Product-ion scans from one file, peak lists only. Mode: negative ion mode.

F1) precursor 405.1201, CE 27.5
top, >50%	69.0334, 125.0236, 151.0031, 242.0587, 243.0662
high, 15-50%	59.0126, 97.0285, 107.0129, 153.0188, 297.0616, 405.1203
mid, 4-15%	57.0334, 71.0127, 79.0177, 81.0334, 89.0234, 95.0128, 99.0442, 101.0234, 108.0209, 109.0288, 121.0286, 123.0080, 136.0161, 137.0239, 163.0395, 177.0187, 197.0606, 285.0775
low, <4%	85.0284, 113.0234, 133.0291, 149.0238, 152.0094, 199.0762, 244.0698

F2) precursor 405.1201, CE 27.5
top, >50%	69.0334, 125.0236, 151.0031, 242.0587, 243.0662
high, 15-50%	59.0126, 97.0285, 107.0129, 153.0188, 297.0616, 405.1203
mid, 4-15%	57.0334, 71.0127, 79.0177, 81.0334, 89.0234, 95.0128, 99.0442, 101.0234, 108.0209, 109.0288, 121.0286, 123.0080, 136.0161, 137.0239, 163.0395, 177.0187, 197.0606, 285.0775
low, <4%	85.0284, 113.0234, 133.0291, 149.0238, 152.0094, 199.0762, 244.0698

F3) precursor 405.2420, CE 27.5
top, >50%	59.0126
high, 15-50%	61.9872, 96.9189, 175.8002, 209.1175, 213.7513, 384.7054

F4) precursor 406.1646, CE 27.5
top, >50%	61.9872
low, <4%	69.8565

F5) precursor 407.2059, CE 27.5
top, >50%	219.1002, 325.2027
high, 15-50%	59.0126, 109.0650, 197.1180, 211.1337
mid, 4-15%	57.0334, 69.0334, 71.0491, 83.0492, 95.0493, 96.9592, 97.0648, 151.1124, 169.1228, 181.1228, 220.1036, 221.1160, 233.1166, 235.1339, 237.0981, 249.1113, 251.1136, 264.0979, 271.1327, 293.1257, 307.1904, 326.2079, 329.1750, 347.1797, 407.2073
low, <4%	97.0285, 167.1076, 193.1224, 199.1335, 237.1486

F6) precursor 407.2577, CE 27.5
top, >50%	59.0126, 61.9872
mid, 4-15%	83.9266, 89.0235, 107.0616, 121.0650, 385.8276

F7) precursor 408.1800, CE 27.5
top, >50%	61.9871
low, <4%	59.0126

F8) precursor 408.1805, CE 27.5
top, >50%	61.9872
low, <4%	59.0125, 208.9357

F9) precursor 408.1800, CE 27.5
top, >50%	61.9871
low, <4%	59.0126, 69.2954

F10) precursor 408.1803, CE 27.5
top, >50%	61.9871
low, <4%	59.0126

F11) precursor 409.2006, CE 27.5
top, >50%	59.0126
high, 15-50%	97.0285, 135.0289, 141.0184
mid, 4-15%	57.0331, 61.9871, 69.0333, 71.0128, 75.0077, 85.0285, 96.9593, 101.0234, 119.0494, 135.0444, 147.0442, 163.0392, 179.1069, 185.0090, 203.0198, 229.0874, 409.1962
low, <4%	79.9563, 95.0127, 109.0284, 119.0342, 123.0082, 125.0241, 137.0239, 161.0439, 247.0973, 385.0843

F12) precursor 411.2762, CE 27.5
top, >50%	59.0126

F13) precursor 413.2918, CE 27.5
top, >50%	59.0126
mid, 4-15%	69.3839
low, <4%	60.0159

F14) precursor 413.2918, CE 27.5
top, >50%	59.0127

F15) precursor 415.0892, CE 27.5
top, >50%	108.0207, 152.0108, 315.0727
high, 15-50%	109.0287, 153.0188, 415.0863
mid, 4-15%	59.0127, 71.0127, 85.0285, 99.0079, 253.0723, 316.0777
low, <4%	55.0177, 61.9871, 72.9919, 73.0284, 83.0130, 87.0075, 93.0337, 95.0126, 101.0231, 113.0239, 123.0077, 135.0290, 135.0445, 137.0239, 151.0018, 151.0399, 161.0242, 163.0395, 165.0198, 179.0705, 209.0295, 310.3720, 359.3625, 393.3733

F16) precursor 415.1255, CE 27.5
top, >50%	125.0236, 168.0059, 415.1253
high, 15-50%	124.0158, 149.9952
mid, 4-15%	59.0126, 71.0127, 89.0233, 101.0235, 123.0081, 169.0135, 397.1152
low, <4%	58.0047, 69.0334, 72.9920, 73.0283, 81.0335, 83.0126, 85.0284, 95.0128, 97.0285, 101.0598, 107.0129, 113.0234, 119.0341, 126.0269, 137.0238, 151.0027, 161.0450, 165.0185, 167.0345, 179.0558, 313.0571, 398.1199

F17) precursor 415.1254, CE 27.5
top, >50%	108.0207, 152.0109, 415.1249
high, 15-50%	109.0286, 153.0189
mid, 4-15%	59.0126, 71.0127, 85.0284, 95.0128, 105.0183, 147.0291, 315.0736, 357.0833
low, <4%	69.0335, 69.9202, 72.9919, 73.0283, 75.0076, 81.0334, 83.0129, 87.0077, 89.0234, 99.0079, 101.0232, 110.0319, 113.0239, 121.0288, 123.0079, 123.0442, 135.0444, 151.0391, 153.0549, 163.0396, 165.0187, 167.0343, 397.1157

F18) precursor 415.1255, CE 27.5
top, >50%	71.0127, 101.0235, 161.0450, 269.1036
high, 15-50%	59.0126, 73.0283, 83.0127, 85.0284, 108.0208, 109.0287, 113.0235, 152.0109, 153.0188, 415.1236
mid, 4-15%	55.0177, 57.0333, 72.9919, 87.0077, 89.0234, 95.0128, 97.0285, 99.0078, 103.0391, 117.0548, 125.0236, 143.0343, 159.0294, 247.0826, 270.1069
low, <4%	69.0334, 75.0077, 119.0341, 123.0081, 147.0293, 163.0608, 205.0356

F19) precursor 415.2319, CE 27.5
top, >50%	77.0055, 337.2178
high, 15-50%	415.2317
mid, 4-15%	74.9899, 338.2210
low, <4%	59.0127, 78.0087, 147.0807, 149.0964, 163.1125, 187.1123, 280.1460, 309.2210

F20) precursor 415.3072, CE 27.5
top, >50%	59.0126
low, <4%	50.0615, 145.0462, 206.0888, 235.0646, 243.8251, 410.7764

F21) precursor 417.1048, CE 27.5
top, >50%	168.0059, 417.1043
high, 15-50%	124.0158, 125.0237, 149.9952, 166.0630, 181.0866
mid, 4-15%	59.0127, 71.0126, 73.0284, 85.0284, 101.0234, 121.0287, 123.0079, 169.0136
low, <4%	69.0333, 72.9921, 81.0333, 83.0126, 89.0233, 95.0127, 97.0283, 103.0389, 109.0285, 113.0236, 123.0444, 126.0270, 135.0439, 137.0236, 161.0451, 167.0344, 167.0667, 182.0900, 235.0816, 313.0576, 399.0950

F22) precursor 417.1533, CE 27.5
top, >50%	64.9513, 112.0031, 351.1931
high, 15-50%	71.0127, 94.0288, 109.0398, 122.0239, 137.0349, 145.9911, 279.1101, 355.1703, 383.1653, 417.1537
mid, 4-15%	71.9902, 74.0058, 83.9903, 86.0237, 88.9515, 95.0241, 99.9852, 102.9850, 105.9782, 114.0188, 138.0191, 141.0121, 165.0299, 169.0072, 202.9951, 340.1585, 352.1964, 357.1862, 374.1472
low, <4%	59.0120, 68.0130, 126.0015, 288.1646

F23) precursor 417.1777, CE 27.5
top, >50%	59.0126
high, 15-50%	71.0127, 101.0234, 113.0236, 139.0759, 161.0450, 357.1561
mid, 4-15%	73.0283, 83.0128, 85.0284, 89.0234, 99.0078, 159.0293, 195.1024
low, <4%	55.0177, 57.0334, 60.0162, 72.9919, 75.0076, 87.0080, 95.0129, 97.0287, 111.0806, 119.0344, 121.0287, 123.0447, 125.0239, 140.0789, 143.0346, 162.0486, 205.0361, 358.1598, 417.1743

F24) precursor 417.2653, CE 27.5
top, >50%	143.0707, 291.1972
high, 15-50%	125.0600, 165.1280
mid, 4-15%	59.0126, 72.9920, 97.0650, 247.2069, 273.1860, 292.2006, 417.2657
low, <4%	126.0634, 144.0739, 166.1310

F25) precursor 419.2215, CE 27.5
top, >50%	59.0127
high, 15-50%	61.9873, 285.2097

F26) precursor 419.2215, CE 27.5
top, >50%	59.0126
high, 15-50%	61.9871, 80.9121, 92.0793, 415.0160

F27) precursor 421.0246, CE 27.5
top, >50%	125.0237, 208.9913, 232.9915
high, 15-50%	151.0032, 153.0008, 178.9980, 180.9964, 285.0422, 359.0238
mid, 4-15%	57.0334, 59.0127, 72.9742, 83.0127, 89.0233, 107.0129, 149.9957, 152.0111, 153.0185, 163.0031, 165.0012, 175.0028, 175.0399, 177.0188, 179.0164, 181.0134, 204.9959, 207.0119, 249.0224, 251.0020, 273.0216, 303.0525, 313.0565, 317.0123, 331.0278, 335.0235, 341.0128

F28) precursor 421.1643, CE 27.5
top, >50%	317.0130, 421.1645
high, 15-50%	59.0126, 125.0236, 180.9963, 207.0117, 208.9913, 231.0126, 249.0232, 283.0247, 404.0457
mid, 4-15%	57.0334, 71.0126, 87.0079, 89.0234, 101.0234, 151.0035, 153.0011, 175.0033, 216.0432, 239.0344, 240.0429, 255.0315, 259.0632, 273.0242, 285.0413, 342.0436
low, <4%	75.0074, 85.0283, 96.9587, 113.0227, 161.0448, 199.0411, 215.0360, 335.0232, 377.1827

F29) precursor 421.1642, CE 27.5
top, >50%	421.1642
high, 15-50%	125.0237, 180.9961, 208.9911, 317.0130, 404.0457
mid, 4-15%	57.0334, 59.0126, 71.0126, 153.0016, 173.0242, 207.0116, 231.0118, 249.0220, 273.0225, 283.0251, 285.0419, 342.0440
low, <4%	73.0284, 85.0286, 87.0074, 89.0232, 99.0440, 101.0232, 135.0445, 151.0033, 175.0033, 178.9981, 179.0344, 187.0399, 211.0408, 215.0355, 239.0351, 240.0428, 259.0610, 284.0325

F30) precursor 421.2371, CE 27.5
top, >50%	88.9870, 121.0288
high, 15-50%	59.0125, 61.9871, 89.0227, 122.0321, 219.1003, 245.1163, 403.2449
mid, 4-15%	69.0337, 96.9589, 152.9504

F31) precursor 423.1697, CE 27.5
top, >50%	96.9591
high, 15-50%	78.9579, 96.9687
mid, 4-15%	354.0995, 363.1492
low, <4%	59.0127, 61.9871, 71.0127, 79.9563, 97.9303, 113.9253, 114.9330, 121.0285, 209.1179, 283.0854, 297.0662, 307.1922, 325.2022, 326.0692, 336.0896, 345.1403, 405.1617

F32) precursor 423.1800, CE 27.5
top, >50%	59.0127, 233.0453
high, 15-50%	71.0127, 72.9919, 85.0284, 89.0231, 96.9590, 150.0555, 190.0272, 329.1165, 423.1833
mid, 4-15%	61.9871, 75.0076, 101.0233, 109.0284, 118.9798, 120.9961, 125.0233, 135.0296, 148.0401, 161.0449, 177.0172, 178.0495, 192.9796, 234.0485, 243.1142, 262.9852, 267.0730, 267.1126, 271.0608, 285.1245, 311.1031, 331.0968, 387.1671

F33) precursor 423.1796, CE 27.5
top, >50%	59.0126, 73.0284, 243.1242
high, 15-50%	57.0332, 70.9596, 71.0126, 89.0234, 101.0234, 125.0237, 126.0266, 165.0551, 180.9958, 195.0662, 199.1336, 208.9912, 209.9946, 284.0289, 318.0165, 405.0482
mid, 4-15%	83.0129, 85.0284, 113.0239, 120.9955, 125.0963, 135.0449, 137.0233, 145.0290, 150.0317, 182.0002, 182.9908, 208.0155, 231.0100, 274.0273, 286.0439, 287.0669, 406.0462

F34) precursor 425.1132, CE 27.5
top, >50%	96.9591, 425.1130
mid, 4-15%	241.0025
low, <4%	59.0127, 71.0127, 79.9563, 80.9641, 85.0285, 101.0234, 150.9706, 152.9855, 180.9809

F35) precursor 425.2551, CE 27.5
top, >50%	59.0126
mid, 4-15%	291.1972, 309.2074
low, <4%	71.0126

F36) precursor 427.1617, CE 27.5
top, >50%	59.0126
high, 15-50%	121.0287
low, <4%	122.0320

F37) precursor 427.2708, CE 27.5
top, >50%	59.0126
mid, 4-15%	293.2133
low, <4%	60.0161

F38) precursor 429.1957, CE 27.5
top, >50%	115.9199
mid, 4-15%	99.9248, 116.9199, 116.9278, 172.9544, 221.0818, 429.1959
low, <4%	59.0126, 70.0085, 100.9326, 222.0890

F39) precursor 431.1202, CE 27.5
top, >50%	431.1198
high, 15-50%	124.0158, 125.0237, 137.0237, 149.9953, 168.0060
mid, 4-15%	59.0126, 71.0491, 93.0336, 117.0549, 123.0080, 169.0134, 209.0454, 313.0572
low, <4%	69.0334, 71.0127, 83.0129, 85.0287, 89.0234, 95.0130, 96.9593, 97.0286, 101.0235, 109.0286, 113.0234, 119.0344, 123.0442, 126.0269, 138.0275, 149.0242, 151.0030, 151.0394, 167.0345, 179.0557, 385.1849, 413.1101

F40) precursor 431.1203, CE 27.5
top, >50%	152.0109, 431.1200
high, 15-50%	59.0126, 89.0232, 108.0207, 109.0286, 153.0188
mid, 4-15%	71.0127, 85.0284, 133.0499, 297.0606, 315.0725, 387.0948
low, <4%	61.9871, 69.9244, 73.0283, 81.0332, 87.0076, 93.0337, 95.0130, 101.0234, 113.0234, 121.0284, 123.0080, 123.0443, 125.0236, 137.0238, 151.0392, 154.0221, 161.0445, 165.0191, 168.0055, 179.0350, 194.0576, 209.0818, 316.0767
